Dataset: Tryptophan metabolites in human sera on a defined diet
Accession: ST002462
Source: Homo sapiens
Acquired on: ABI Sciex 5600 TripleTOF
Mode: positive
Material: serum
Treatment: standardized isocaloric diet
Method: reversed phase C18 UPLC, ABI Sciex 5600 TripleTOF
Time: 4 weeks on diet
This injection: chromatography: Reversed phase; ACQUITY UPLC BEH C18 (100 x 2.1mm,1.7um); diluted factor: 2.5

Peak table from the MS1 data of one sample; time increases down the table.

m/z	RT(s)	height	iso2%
186.170	989	2.2e2	-
209.139	989	2.2e2	-
171.156	989	1.9e2	-
256.256	989	1.9e2	-
97.073	989	1.7e2	-
107.095	989	1.7e2	-
417.390	989	1.6e2	-
255.260	989	1.3e2	-
459.339	989	1.2e2	-
314.184	989	7.6e1	-
242.239	991	7.3e2	-
240.223	991	3.7e2	-
253.174	991	1.3e2	-
385.356	994	4.5e2	-
371.274	994	2.3e2	-
437.409	994	2.1e2	-
369.395	994	1.3e2	-
171.097	994	1.2e2	-
435.325	996	1.1e3	-
311.293	996	5.2e2	-
341.343	996	2.0e2	-
237.175	996	1.6e2	-
311.218	996	1.2e2	-
469.448	998	1.1e3	-
211.193	998	1.0e3	-
209.176	998	1.0e3	-
243.239	998	9.4e2	-
222.205	998	8.8e2	-
491.432	998	8.1e2	-
223.194	998	8.0e2	-
301.249	998	6.4e2	-
193.179	998	6.1e2	-
123.128	998	5.5e2	-
482.466	998	5.4e2	-
109.111	998	4.9e2	-
317.215	998	4.6e2	-
137.146	998	4.3e2	-
191.163	998	3.8e2	-
179.162	998	3.8e2	-
175.166	998	3.4e2	-
163.164	998	3.3e2	-
151.163	998	3.0e2	-
438.434	998	2.8e2	-
467.430	998	2.5e2	-
169.140	998	2.4e2	-
417.352	998	2.0e2	-
327.239	998	2.0e2	-
490.421	998	2.0e2	-
312.331	998	1.6e2	-
394.402	998	1.5e2	-
205.181	998	1.4e2	-
151.126	998	1.4e2	-
354.255	998	1.3e2	-
97.109	998	1.3e2	-
143.120	998	1.2e2	-
339.184	998	1.2e2	-
295.261	998	1.2e2	-
111.126	998	1.0e2	-
187.168	998	1.0e2	-
208.152	1001	1.5e2	-
293.244	1001	1.1e2	-
251.228	1001	1.0e2	-
257.204	1003	1.2e3	-
427.298	1003	1.2e3	-
55.045	1003	5.5e2	-
227.226	1003	5.2e2	-
449.419	1003	3.9e2	-
262.282	1003	3.0e2	-
130.062	1003	2.2e2	-
269.169	1003	1.3e2	-
389.306	1003	1.2e2	-
236.191	1005	1.2e3	-
184.093	1005	1.0e3	-
488.426	1005	8.4e2	-
197.175	1005	7.6e2	-
212.188	1005	6.3e2	-
319.339	1005	5.3e2	-
472.510	1005	5.1e2	-
421.408	1005	5.0e2	-
356.285	1005	4.8e2	-
341.134	1005	4.6e2	-
213.171	1005	4.3e2	-
283.208	1005	4.3e2	-
349.226	1005	4.1e2	-
358.193	1005	3.4e2	-
177.145	1005	3.4e2	-
311.184	1005	3.1e2	-
262.185	1005	2.9e2	-
126.972	1005	2.8e2	-
310.348	1005	2.8e2	-
295.185	1005	2.6e2	-
161.149	1005	2.5e2	-
143.973	1005	2.4e2	-
187.080	1005	2.4e2	-
253.245	1005	2.3e2	-
90.514	1005	2.1e2	-
327.118	1005	2.0e2	-
213.134	1005	1.7e2	-
312.295	1005	1.6e2	-
323.185	1005	1.6e2	-
